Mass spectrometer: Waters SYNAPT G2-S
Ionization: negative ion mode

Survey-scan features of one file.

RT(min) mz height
3.63 401.027 1.1e3
3.63 672.973 5.5e2
3.63 497.014 4.5e2
3.65 116.051 3.2e3
3.65 407.044 3.1e3
3.65 475.031 2.6e3
3.65 287.035 2.6e3
3.65 339.057 2.5e3
3.65 361.039 2.4e3
3.65 497.140 2.3e3
3.65 565.127 2.1e3
3.65 333.040 2.1e3
3.65 633.115 2.0e3
3.65 159.093 2.0e3
3.65 451.134 2.0e3
3.65 261.041 1.8e3
3.65 142.066 1.7e3
3.65 429.025 1.4e3
3.65 290.187 1.3e3
3.65 701.102 1.2e3
3.65 611.005 1.2e3
3.65 678.992 1.1e3
3.65 537.000 1.1e3
3.65 469.014 1.1e3
3.65 519.122 9.4e2
3.65 130.067 8.8e2
3.65 263.038 8.3e2
3.65 746.980 7.3e2
3.65 423.008 6.5e2
3.65 355.020 6.2e2
3.65 396.062 5.3e2
3.65 74.025 5.2e2
3.65 303.007 4.3e2
3.65 544.021 4.2e2
3.65 473.116 4.0e2
3.65 559.113 3.6e2
3.67 212.002 9.8e2
3.69 175.028 4.7e2
3.71 410.155 1.0e3
3.71 174.021 5.0e2
3.71 176.035 4.9e2
3.73 441.940 1.2e3
3.73 193.989 6.7e2
3.75 237.979 2.2e3
3.75 169.992 1.7e3
3.75 126.002 1.7e3
3.75 373.953 1.2e3
3.75 299.948 6.2e2
3.75 509.930 5.6e2
3.76 366.930 3.8e2
3.78 435.854 4.6e2
3.78 288.051 3.4e2
3.80 190.929 3.9e2
3.81 160.041 1.7e3
3.81 321.857 7.9e2
3.81 208.961 3.8e2
3.81 314.907 3.8e2
3.81 263.100 3.7e2
3.83 147.033 7.7e2
3.83 130.088 5.2e2
3.83 244.888 3.7e2
3.83 146.025 3.3e2
3.85 128.035 3.4e3
3.85 417.086 2.7e3
3.85 241.119 2.6e3
3.85 485.073 1.5e3
3.85 343.082 1.2e3
3.85 553.060 1.1e3
3.85 621.045 8.2e2
3.85 479.056 5.2e2
3.85 547.045 4.1e2
3.85 223.108 4.0e2
3.85 197.130 4.0e2
3.85 339.071 3.9e2
3.85 322.910 3.9e2
3.88 240.910 6.2e2
3.88 272.880 3.7e2
3.88 376.883 3.3e2
3.89 220.065 3.7e3
3.89 252.088 2.5e3
3.89 288.053 8.5e2
3.89 254.919 7.9e2
3.89 465.844 3.5e2
3.91 407.202 1.0e3
3.91 505.199 7.0e2
3.91 573.186 4.8e2
3.91 385.219 4.7e2
3.91 483.218 4.6e2
3.91 272.883 4.3e2
3.93 437.210 5.5e2
3.93 244.884 5.4e2
3.93 426.922 3.7e2
3.95 398.866 6.7e2
3.95 184.877 4.4e2
3.95 256.910 3.4e2
3.98 290.885 3.5e2
4.00 272.015 2.3e3
4.00 138.056 2.2e3
4.00 204.028 1.6e3
4.00 340.002 9.5e2
4.00 265.998 6.7e2
4.00 407.989 5.1e2
4.00 475.976 4.6e2
4.00 440.887 4.6e2
4.00 333.986 4.4e2
4.00 123.033 3.8e2
4.01 339.867 1.7e3
4.01 450.883 9.6e2
4.01 512.851 4.0e2
4.01 534.873 3.4e2
4.01 254.927 3.3e2
4.03 258.038 1.2e3
4.03 190.051 4.6e2
4.06 321.859 6.6e2
4.08 227.140 1.2e3
4.08 249.963 4.2e2
4.09 293.114 2.7e3
4.09 383.083 1.9e3
4.09 128.035 1.5e3
4.09 425.069 1.1e3
4.09 275.104 1.1e3
4.09 295.127 9.5e2
4.09 451.071 7.2e2
4.09 447.050 5.8e2
4.09 587.044 5.0e2
4.09 519.058 4.8e2
4.09 377.069 3.8e2
4.09 497.820 3.5e2
4.11 407.849 4.2e2
4.15 160.893 4.0e2
4.15 374.905 3.7e2
4.16 340.868 4.5e2
4.16 392.053 4.2e2
4.18 293.077 2.4e3
4.18 256.080 2.0e3
4.18 368.169 1.1e3
4.18 732.282 9.4e2
4.18 433.115 4.4e2
4.18 211.908 4.3e2
4.18 144.103 4.2e2
4.18 303.849 3.9e2
4.18 324.068 3.8e2
4.20 178.051 1.0e3
4.20 206.046 8.0e2
4.21 268.027 5.2e2
4.21 200.038 4.2e2
4.24 296.082 2.9e3
4.24 342.088 1.6e3
4.24 398.901 4.4e2
4.24 656.889 4.2e2
4.26 398.866 6.9e2
4.26 654.844 5.9e2
4.26 258.916 3.8e2
4.28 289.885 1.6e3
4.28 237.080 4.8e2
4.28 466.853 4.2e2
4.28 434.916 3.4e2
4.29 168.989 1.3e3
4.31 321.857 8.2e2
4.31 244.884 4.8e2
4.31 507.808 4.3e2
4.31 385.873 3.9e2
4.33 256.062 4.9e2
4.33 134.007 4.4e2
4.33 272.022 4.4e2
4.33 279.857 3.8e2
4.33 290.890 3.6e2
4.35 272.020 9.4e2
4.35 352.919 3.4e2
4.36 293.077 2.2e3
4.36 284.081 1.0e3
4.36 308.099 3.4e2
4.38 300.987 6.3e2
4.38 233.000 6.0e2
4.38 368.975 5.9e2
4.38 436.961 5.8e2
4.38 533.835 3.6e2
4.43 181.048 1.3e3
4.43 159.066 5.7e2
4.43 244.065 3.6e2
4.44 244.879 5.2e2
4.46 421.812 3.9e2
4.49 656.886 4.7e2
4.49 643.291 3.4e2
4.51 341.114 6.4e2
4.51 273.128 5.4e2
4.51 592.873 4.0e2
4.53 306.918 5.8e2
4.53 634.799 3.6e2
4.55 298.942 8.1e2
4.56 256.063 2.2e3
4.56 271.875 6.5e2
4.56 392.036 5.0e2
4.56 286.038 4.4e2
4.58 188.075 8.2e2
4.58 175.960 5.1e2
4.58 534.837 4.7e2
4.58 365.887 3.5e2
4.61 303.847 5.3e2
4.61 311.113 3.4e2
